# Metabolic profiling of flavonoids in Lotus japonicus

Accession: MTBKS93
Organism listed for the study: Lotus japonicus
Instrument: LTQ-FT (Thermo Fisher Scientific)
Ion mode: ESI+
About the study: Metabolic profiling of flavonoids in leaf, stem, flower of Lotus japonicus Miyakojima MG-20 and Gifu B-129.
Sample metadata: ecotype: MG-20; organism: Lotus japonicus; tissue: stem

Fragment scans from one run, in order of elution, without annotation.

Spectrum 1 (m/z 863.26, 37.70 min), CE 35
'431.06' '16'
'432.12' '4'
'717.13' '100'
'718.10' '31'
'719.14' '6'

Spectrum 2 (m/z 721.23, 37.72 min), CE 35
'279.01' '11'
'311.06' '38'
'323.01' '61'
'325.08' '11'
'335.09' '15'
'401.08' '18'
'427.96' '12'
'505.06' '15'
'523.00' '22'
'541.02' '24'
'559.05' '100'
'561.91' '20'
'588.93' '13'
'661.07' '28'
'687.10' '17'
'689.04' '14'
'690.09' '13'
'690.99' '14'
'701.92' '19'
'702.17' '13'
'702.98' '18'
'704.05' '17'

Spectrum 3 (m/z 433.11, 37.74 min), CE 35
'287.07' '100'
'288.04' '13'

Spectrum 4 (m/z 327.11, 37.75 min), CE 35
'176.93' '100'

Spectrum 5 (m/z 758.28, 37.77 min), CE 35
'219.05' '45'
'311.08' '17'
'466.74' '16'
'466.97' '25'
'470.98' '18'
'558.94' '39'
'559.83' '52'
'560.05' '54'
'589.89' '19'
'590.77' '28'
'594.97' '22'
'601.98' '32'
'607.95' '15'
'608.37' '40'
'608.75' '88'
'715.31' '23'
'720.61' '22'
'720.99' '44'
'721.81' '100'
'722.86' '27'
'738.91' '28'
'740.84' '20'

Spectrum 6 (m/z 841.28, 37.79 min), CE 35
'287.00' '100'
'432.96' '92'

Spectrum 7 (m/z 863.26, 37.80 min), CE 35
'431.13' '20'
'432.11' '4'
'717.09' '100'
'718.05' '29'
'718.97' '6'
'719.21' '6'

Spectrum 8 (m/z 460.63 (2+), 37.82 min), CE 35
'357.09' '6'
'439.89' '100'
'440.35' '35'

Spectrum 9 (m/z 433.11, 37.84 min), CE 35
'286.99' '100'
'288.01' '13'

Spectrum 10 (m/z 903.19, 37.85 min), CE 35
'309.03' '19'
'326.92' '7'
'327.08' '8'
'332.90' '5'
'470.99' '100'
'471.95' '19'
'472.94' '11'
'607.03' '8'
'655.78' '7'
'656.78' '10'
'657.04' '11'
'658.05' '7'
'721.08' '4'
'722.85' '5'
'740.66' '7'
'740.99' '15'
'741.98' '6'
'757.12' '4'
'806.95' '6'
'884.65' '5'
'884.89' '6'

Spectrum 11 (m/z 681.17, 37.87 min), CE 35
'286.99' '91'
'288.00' '7'
'432.94' '100'
'433.90' '11'
'518.95' '6'
'524.00' '4'
'534.95' '5'
'645.04' '6'
'662.94' '9'
'663.18' '9'

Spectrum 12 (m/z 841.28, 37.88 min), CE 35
'287.01' '100'
'432.94' '94'

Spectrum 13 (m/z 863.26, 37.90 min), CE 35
'431.12' '17'
'432.08' '5'
'717.12' '100'
'718.08' '31'
'719.09' '9'

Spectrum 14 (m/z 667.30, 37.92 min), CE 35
'452.06' '8'
'452.26' '6'
'510.09' '100'
'511.10' '28'
'631.09' '33'
'632.04' '11'
'635.10' '34'
'636.09' '12'
'649.12' '4'

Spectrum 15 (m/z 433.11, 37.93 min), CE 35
'287.04' '100'
'287.99' '14'

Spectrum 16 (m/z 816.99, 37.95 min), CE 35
'241.97' '6'
'243.96' '5'
'343.92' '7'
'345.93' '13'
'347.74' '4'
'438.00' '43'
'438.74' '6'
'438.95' '9'
'439.90' '100'
'440.85' '16'
'441.83' '36'
'442.94' '5'
'443.87' '5'
'457.27' '5'
'457.59' '5'
'531.67' '4'
'533.92' '10'
'535.83' '5'
'619.11' '6'
'797.08' '6'

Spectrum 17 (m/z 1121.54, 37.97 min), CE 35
'994.50' '7'
'1065.58' '100'
'1105.60' '25'

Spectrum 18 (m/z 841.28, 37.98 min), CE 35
'287.01' '100'
'432.87' '88'

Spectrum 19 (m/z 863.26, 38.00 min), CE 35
'431.10' '23'
'432.13' '4'
'717.15' '100'
'718.06' '36'
'719.07' '7'

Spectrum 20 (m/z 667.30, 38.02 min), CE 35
'452.19' '8'
'510.14' '100'
'511.17' '28'
'617.04' '4'
'631.13' '31'
'632.09' '12'
'635.14' '48'
'636.13' '16'
'647.96' '4'
'649.14' '6'

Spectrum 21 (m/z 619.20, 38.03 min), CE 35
'193.04' '6'
'321.09' '11'
'341.04' '51'
'353.08' '100'
'354.00' '6'
'355.13' '39'
'363.13' '6'
'365.05' '13'
'370.83' '32'
'377.08' '9'
'395.02' '6'
'407.05' '6'
'431.01' '10'
'441.18' '10'
'443.07' '6'
'449.01' '7'
'534.97' '11'
'553.04' '15'
'570.99' '24'
'583.13' '5'
'589.01' '71'
'601.00' '8'

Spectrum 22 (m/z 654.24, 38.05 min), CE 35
'341.10' '18'
'353.09' '21'
'355.09' '23'
'370.83' '21'
'552.95' '6'
'570.97' '13'
'588.92' '37'
'589.95' '5'
'618.84' '100'
'619.87' '10'

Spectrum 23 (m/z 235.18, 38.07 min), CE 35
'85.96' '100'
'86.96' '5'

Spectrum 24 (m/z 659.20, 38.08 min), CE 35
'393.04' '4'
'572.92' '7'
'573.17' '11'
'597.17' '14'
'598.13' '6'
'615.14' '80'
'616.19' '27'
'628.93' '4'
'629.22' '5'
'641.05' '100'
'642.05' '29'

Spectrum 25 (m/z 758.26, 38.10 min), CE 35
'400.01' '23'
'709.95' '4'
'727.90' '4'
'739.95' '100'
'740.91' '16'

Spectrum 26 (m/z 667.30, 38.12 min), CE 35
'337.04' '4'
'452.18' '12'
'477.88' '5'
'478.15' '5'
'510.10' '91'
'511.11' '24'
'607.04' '5'
'617.00' '6'
'631.10' '23'
'632.10' '9'
'635.14' '100'
'636.13' '28'
'648.01' '38'
'649.09' '14'
'649.96' '5'

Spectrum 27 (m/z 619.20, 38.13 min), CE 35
'193.08' '8'
'321.07' '9'
'341.05' '55'
'353.09' '100'
'354.09' '5'
'355.13' '44'
'364.92' '9'
'365.16' '9'
'370.81' '31'
'377.24' '5'
'382.94' '6'
'394.96' '6'
'407.05' '6'
'417.06' '5'
'431.03' '10'
'449.04' '8'
'535.00' '13'
'552.96' '17'
'571.00' '31'
'583.10' '5'
'589.02' '78'
'601.01' '10'

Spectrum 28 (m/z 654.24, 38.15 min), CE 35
'341.02' '15'
'353.05' '17'
'355.11' '21'
'370.85' '18'
'552.98' '7'
'570.92' '9'
'588.99' '33'
'590.02' '6'
'618.87' '100'
'619.88' '12'

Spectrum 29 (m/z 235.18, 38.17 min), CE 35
'85.95' '100'
'86.91' '6'

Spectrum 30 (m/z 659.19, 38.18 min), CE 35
'393.09' '5'
'411.13' '5'
'555.20' '4'
'573.15' '15'
'574.19' '6'
'597.09' '16'
'598.01' '5'
'598.24' '5'
'615.13' '100'
'616.12' '34'
'629.10' '4'
'641.09' '73'
'642.05' '25'

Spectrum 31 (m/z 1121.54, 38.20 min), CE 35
'994.51' '8'
'1037.56' '5'
'1065.51' '100'
'1105.59' '25'

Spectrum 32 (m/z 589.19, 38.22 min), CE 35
'228.95' '19'
'341.01' '62'
'346.91' '26'
'353.00' '35'
'363.10' '26'
'365.14' '38'
'377.17' '21'
'383.00' '27'
'431.07' '49'
'449.05' '41'
'502.91' '25'
'516.68' '20'
'516.87' '25'
'517.08' '22'
'535.05' '24'
'542.99' '30'
'552.74' '39'
'553.04' '67'
'559.11' '23'
'570.15' '16'
'570.37' '21'
'570.97' '100'

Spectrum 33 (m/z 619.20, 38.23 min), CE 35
'309.18' '5'
'321.10' '10'
'341.09' '45'
'353.09' '100'
'354.09' '5'
'355.04' '36'
'365.14' '11'
'370.81' '25'
'377.04' '6'
'383.14' '6'
'394.97' '5'
'395.20' '5'
'431.08' '10'
'449.10' '7'
'534.83' '6'
'535.09' '8'
'552.99' '14'
'565.08' '4'
'570.95' '25'
'589.00' '61'
'600.74' '7'
'600.95' '10'

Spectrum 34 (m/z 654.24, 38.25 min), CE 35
'341.03' '18'
'352.97' '24'
'355.12' '22'
'370.90' '27'
'431.05' '4'
'479.18' '5'
'552.98' '7'
'570.88' '10'
'571.12' '11'
'588.95' '37'
'590.02' '5'
'618.83' '100'
'619.83' '13'

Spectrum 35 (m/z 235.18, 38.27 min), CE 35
'85.97' '100'
'86.95' '5'

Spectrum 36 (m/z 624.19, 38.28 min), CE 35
'212.99' '7'
'230.99' '20'
'242.96' '5'
'243.17' '5'
'328.95' '26'
'346.92' '100'
'347.87' '8'
'454.79' '5'
'455.02' '4'
'456.91' '13'
'472.51' '6'
'472.91' '10'
'474.17' '4'
'570.44' '25'
'571.07' '4'
'587.74' '5'
'588.67' '70'
'589.58' '17'
'606.05' '6'
'606.41' '6'
'606.76' '6'
'607.16' '5'

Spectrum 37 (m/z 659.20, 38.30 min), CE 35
'219.03' '9'
'393.07' '5'
'411.06' '4'
'555.09' '7'
'573.15' '19'
'574.07' '7'
'588.67' '6'
'597.12' '11'
'598.09' '8'
'615.14' '100'
'616.09' '34'
'628.98' '4'
'639.96' '6'
'641.05' '67'
'642.04' '23'

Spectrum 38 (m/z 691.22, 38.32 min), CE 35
'280.97' '27'
'293.05' '48'
'295.04' '31'
'304.97' '36'
'305.21' '31'
'335.03' '28'
'344.91' '21'
'347.09' '40'
'389.07' '26'
'413.07' '22'
'475.05' '19'
'492.98' '33'
'511.03' '43'
'515.14' '23'
'528.99' '100'
'529.89' '19'
'558.97' '41'
'574.92' '21'
'642.72' '21'
'658.14' '23'
'672.75' '39'
'673.06' '39'

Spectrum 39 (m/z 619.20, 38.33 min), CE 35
'321.05' '15'
'341.05' '55'
'353.06' '100'
'354.10' '12'
'355.09' '49'
'364.96' '17'
'370.81' '25'
'377.07' '10'
'395.01' '11'
'431.06' '11'
'457.19' '18'
'534.95' '11'
'535.17' '8'
'553.04' '16'
'557.20' '9'
'570.96' '21'
'588.47' '11'
'589.00' '66'
'600.36' '9'
'600.73' '15'
'600.96' '18'
'601.18' '14'

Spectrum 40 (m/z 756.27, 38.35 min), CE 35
'311.04' '31'
'323.01' '21'
'325.05' '18'
'335.09' '9'
'340.61' '8'
'340.82' '9'
'340.99' '9'
'522.78' '12'
'523.09' '19'
'541.02' '27'
'553.33' '11'
'558.93' '100'
'559.96' '8'
'574.70' '9'
'578.94' '8'
'588.84' '27'
'690.78' '8'
'720.29' '15'
'720.73' '46'
'736.83' '15'
'737.04' '16'
'738.95' '9'

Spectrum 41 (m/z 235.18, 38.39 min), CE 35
'85.95' '100'
'86.95' '7'

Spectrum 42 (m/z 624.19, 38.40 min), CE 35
'212.96' '7'
'230.94' '17'
'243.11' '6'
'328.99' '29'
'330.01' '5'
'347.00' '100'
'347.91' '10'
'454.64' '6'
'454.91' '10'
'456.96' '15'
'472.77' '13'
'474.60' '5'
'569.70' '5'
'570.51' '27'
'571.62' '5'
'588.63' '76'
'589.73' '16'
'605.85' '6'
'606.11' '7'
'606.33' '8'
'606.66' '8'
'607.04' '5'

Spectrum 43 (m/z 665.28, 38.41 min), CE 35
'615.10' '7'
'647.03' '100'
'647.94' '10'
'648.17' '10'

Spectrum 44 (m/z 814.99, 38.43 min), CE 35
'241.90' '8'
'243.99' '6'
'343.74' '15'
'343.93' '13'
'345.90' '18'
'437.87' '78'
'438.94' '17'
'439.91' '100'
'440.95' '13'
'441.93' '27'
'455.44' '8'
'457.28' '5'
'457.63' '5'
'531.89' '13'
'533.87' '14'
'619.05' '9'
'738.55' '6'
'781.01' '5'
'795.09' '8'
'795.81' '5'
'796.10' '6'
'796.94' '5'

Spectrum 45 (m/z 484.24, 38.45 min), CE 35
'162.85' '8'
'290.80' '4'
'290.99' '4'
'296.99' '5'
'319.94' '4'
'320.77' '47'
'338.78' '85'
'441.91' '100'
'442.87' '17'
'443.87' '24'
'459.41' '8'
'460.23' '5'
'464.76' '5'

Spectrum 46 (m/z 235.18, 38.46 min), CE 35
'85.91' '100'
'86.91' '7'

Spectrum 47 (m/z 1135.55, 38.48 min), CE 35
'407.36' '27'
'425.05' '28'
'452.91' '39'
'453.23' '89'
'471.06' '94'
'615.05' '66'
'629.15' '26'
'633.03' '60'
'650.85' '29'
'796.79' '28'
'808.99' '23'
'810.31' '55'
'954.96' '40'
'987.23' '30'
'988.10' '45'
'988.35' '41'
'988.99' '100'
'1079.50' '50'
'1097.78' '21'
'1116.24' '23'
'1116.85' '22'
'1117.95' '31'

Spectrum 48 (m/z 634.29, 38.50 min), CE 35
'436.14' '4'
'454.17' '20'
'455.13' '10'
'472.09' '100'
'473.10' '25'
'616.18' '7'

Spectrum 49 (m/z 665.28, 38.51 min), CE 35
'615.10' '6'
'647.06' '100'
'648.10' '12'

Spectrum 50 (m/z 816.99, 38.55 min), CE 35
'242.02' '5'
'343.87' '7'
'344.09' '4'
'345.91' '14'
'347.86' '5'
'437.92' '38'
'438.79' '5'
'439.03' '5'
'439.92' '100'
'440.90' '15'
'441.89' '39'
'442.82' '5'
'457.31' '5'
'531.87' '5'
'533.87' '9'
'618.92' '6'
'619.09' '6'

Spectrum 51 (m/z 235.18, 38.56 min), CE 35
'85.92' '100'
'86.96' '6'

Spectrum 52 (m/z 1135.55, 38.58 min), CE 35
'453.23' '100'
'471.08' '79'
'540.31' '18'
'614.96' '28'
'615.19' '31'
'617.23' '19'
'629.00' '37'
'632.68' '31'
'633.09' '31'
'647.05' '17'
'791.16' '17'
'796.98' '27'
'808.84' '21'
'810.51' '22'
'832.40' '16'
'894.03' '20'
'988.81' '75'
'989.15' '78'
'1079.66' '44'
'1087.71' '17'
'1100.28' '27'
'1119.79' '22'

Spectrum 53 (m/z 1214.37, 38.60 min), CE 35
'709.82' '5'
'710.07' '6'
'896.82' '6'
'1016.85' '19'
'1017.47' '5'
'1017.81' '9'
'1141.86' '4'
'1165.90' '35'
'1166.98' '27'
'1177.78' '5'
'1178.03' '5'
'1179.14' '6'
'1195.99' '100'
'1196.92' '42'

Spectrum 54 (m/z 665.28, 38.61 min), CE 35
'450.08' '11'
'476.10' '14'
'494.00' '39'
'494.95' '10'
'508.09' '25'
'508.89' '6'
'509.13' '8'
'533.01' '22'
'573.13' '8'
'605.13' '27'
'606.09' '9'
'615.01' '9'
'615.22' '12'
'628.93' '8'
'629.18' '10'
'633.13' '99'
'634.14' '37'
'645.97' '9'
'646.20' '7'
'647.02' '100'
'647.89' '14'
'648.15' '15'

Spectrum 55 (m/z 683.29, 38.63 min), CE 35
'493.93' '5'
'524.95' '4'
'526.00' '14'
'528.10' '5'
'633.12' '19'
'634.03' '6'
'651.13' '13'
'652.11' '5'
'664.06' '8'
'665.05' '100'
'666.01' '32'

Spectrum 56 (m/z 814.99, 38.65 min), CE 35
'241.91' '8'
'242.11' '6'
'343.92' '17'
'345.87' '14'
'346.08' '12'
'437.80' '71'
'437.99' '71'
'438.82' '14'
'439.86' '100'
'440.85' '11'
'441.83' '20'
'455.58' '6'
'457.55' '6'
'531.87' '11'
'533.86' '14'
'616.96' '5'
'618.99' '10'
'738.76' '6'
'794.89' '7'
'796.22' '6'
'797.28' '9'
'804.26' '7'

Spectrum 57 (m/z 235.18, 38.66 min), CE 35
'85.96' '100'
'87.03' '5'

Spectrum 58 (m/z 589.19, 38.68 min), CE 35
'174.94' '5'
'186.94' '4'
'216.87' '4'
'251.09' '6'
'279.01' '9'
'291.05' '15'
'311.05' '48'
'323.06' '100'
'324.10' '5'
'340.95' '20'
'346.94' '8'
'542.91' '5'
'543.97' '4'
'558.87' '8'
'559.09' '7'
'570.70' '4'
'571.05' '5'

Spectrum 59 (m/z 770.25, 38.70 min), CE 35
'325.07' '33'
'337.10' '31'
'339.01' '23'
'355.06' '14'
'357.10' '7'
'390.94' '12'
'415.11' '12'
'518.84' '11'
'537.04' '35'
'554.89' '57'
'555.91' '7'
'572.60' '100'
'573.41' '9'
'573.73' '11'
'590.03' '16'
'590.50' '37'
'602.44' '7'
'602.72' '11'
'734.88' '9'
'750.08' '7'
'750.91' '7'
'751.17' '8'

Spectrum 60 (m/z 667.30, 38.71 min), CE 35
'337.03' '6'
'452.17' '20'
'453.19' '5'
'477.89' '9'
'478.12' '9'
'478.99' '4'
'495.83' '8'
'496.03' '9'
'510.13' '75'
'511.05' '19'
'599.11' '4'
'607.10' '5'
'616.97' '5'
'617.23' '6'
'631.15' '7'
'635.14' '100'
'636.10' '34'
'649.08' '5'

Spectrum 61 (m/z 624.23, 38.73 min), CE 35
'278.93' '5'
'311.05' '30'
'311.95' '6'
'312.24' '5'
'323.09' '38'
'324.11' '10'
'340.19' '5'
'340.91' '37'
'341.96' '7'
'346.97' '6'
'358.76' '10'
'439.82' '5'
'558.68' '4'
'558.96' '7'
'588.85' '100'
'589.74' '20'
'607.06' '5'

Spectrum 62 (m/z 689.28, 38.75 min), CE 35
'657.18' '100'
'658.15' '40'

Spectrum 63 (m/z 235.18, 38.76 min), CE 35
'85.92' '100'
'86.91' '8'
